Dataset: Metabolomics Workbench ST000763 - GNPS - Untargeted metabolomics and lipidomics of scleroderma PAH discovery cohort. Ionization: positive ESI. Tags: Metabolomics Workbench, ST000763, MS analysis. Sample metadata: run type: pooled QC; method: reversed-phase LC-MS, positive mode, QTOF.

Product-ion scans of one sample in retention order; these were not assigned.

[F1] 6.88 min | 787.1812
# M/Z	Height %
86.0981	2.3
125.0001	5.2
184.0729	100.0
185.0759	5.7

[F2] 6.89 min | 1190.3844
# M/Z	Height %
184.0722	7.0
625.5213	4.5
749.5026	8.3
782.5748	3.5
786.5986	92.1
787.6036	24.1
788.6066	10.0
808.5781	100.0
809.5876	7.4
810.5996	2.2
824.5489	3.1

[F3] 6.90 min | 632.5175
# M/Z	Height %
81.0743	3.0
95.0831	2.3
121.1029	1.9
159.1164	2.9
163.1456	1.9
173.1337	2.7
243.2116	9.3
245.2246	3.1
261.2248	9.8
263.2329	3.1
311.2624	2.0
317.2497	2.0
335.2576	38.2
337.2742	90.1
523.4384	3.2
597.4865	45.7
615.4944	66.7
632.5247	100.0

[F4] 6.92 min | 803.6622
# M/Z	Height %
184.0727	26.3
185.0756	1.6
388.2988	0.5
417.3003	0.9
437.3077	1.7
451.3357	0.7
465.3435	0.9
603.5146	0.8
604.5413	1.5
662.5375	1.1
662.5691	0.9
720.5853	1.2
742.5647	0.6
743.5808	2.3
744.5457	1.8
744.5853	1.5
745.5482	1.2
745.5912	15.5
750.4701	1.1
785.6340	1.1
786.5842	1.2
786.6202	1.1
796.5758	1.9
797.5972	0.6
797.6670	1.2
798.5901	0.6
803.6538	100.0

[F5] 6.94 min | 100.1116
# M/Z	Height %
53.0420	3.3
55.0584	100.0
83.0884	73.7
100.1153	67.3

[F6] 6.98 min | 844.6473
# M/Z	Height %
184.0734	13.8
604.5364	4.0
659.5945	3.4
745.5527	4.7
786.5973	100.0

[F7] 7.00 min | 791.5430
# M/Z	Height %
184.0735	20.4
185.0713	3.7
187.0822	4.5
605.5434	10.1
606.5510	100.0
650.5277	17.6
651.5214	2.7
732.4829	4.4
746.6088	23.4
747.6197	15.8
748.6044	6.4
748.6187	3.2
768.5765	14.6
769.6081	6.2
774.6243	2.9

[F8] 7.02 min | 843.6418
# M/Z	Height %
184.0733	55.2
185.0790	5.6
506.3545	15.1
506.3704	11.2
528.3426	15.9
603.5311	96.7
629.5573	10.4
658.5938	24.2
660.5462	19.2
701.4479	7.4
701.4736	6.9
740.4568	5.6
744.5535	100.0
744.5948	24.3
760.5876	44.3
783.5107	29.9
784.5384	82.7
785.5715	21.8
785.6011	29.3
812.6313	8.3
835.5653	8.4
836.6208	5.4

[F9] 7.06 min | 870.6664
# M/Z	Height %
184.0734	10.6
812.6143	100.0
870.6664	21.1

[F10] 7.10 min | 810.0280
# M/Z	Height %
124.9994	3.9
146.9836	2.3
184.0731	100.0
185.0789	4.7
604.5392	5.6
625.5571	4.0
626.5168	14.8
626.5523	4.0
626.6035	2.2
749.5466	5.3
750.5120	14.4
750.5618	17.2
750.5849	6.5
759.6504	3.0
784.5848	4.6
807.0125	5.5
807.6581	2.5

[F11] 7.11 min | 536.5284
# M/Z	Height %
135.1206	0.8
252.2676	0.8
253.2696	3.6
264.2695	15.6
265.2724	34.2
266.2773	16.2
281.0532	0.8
282.2835	4.1
283.2847	5.0
284.2922	2.9
415.0205	1.0
506.5156	1.8
506.5403	2.1
518.5180	5.3
518.5405	0.7
536.5315	100.0

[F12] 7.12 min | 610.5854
# M/Z	Height %
59.0626	7.4
59.0678	5.4
100.1162	2.9
264.2508	1.8
264.2669	0.6
311.2608	9.5
312.2628	4.9
313.2546	2.6
313.2743	7.2
338.2787	2.4
339.2816	14.7
340.3036	5.4
369.3499	15.0
575.4608	1.8
575.4907	29.9
592.5339	2.7
593.4879	8.1
608.6277	2.7
610.5871	100.0
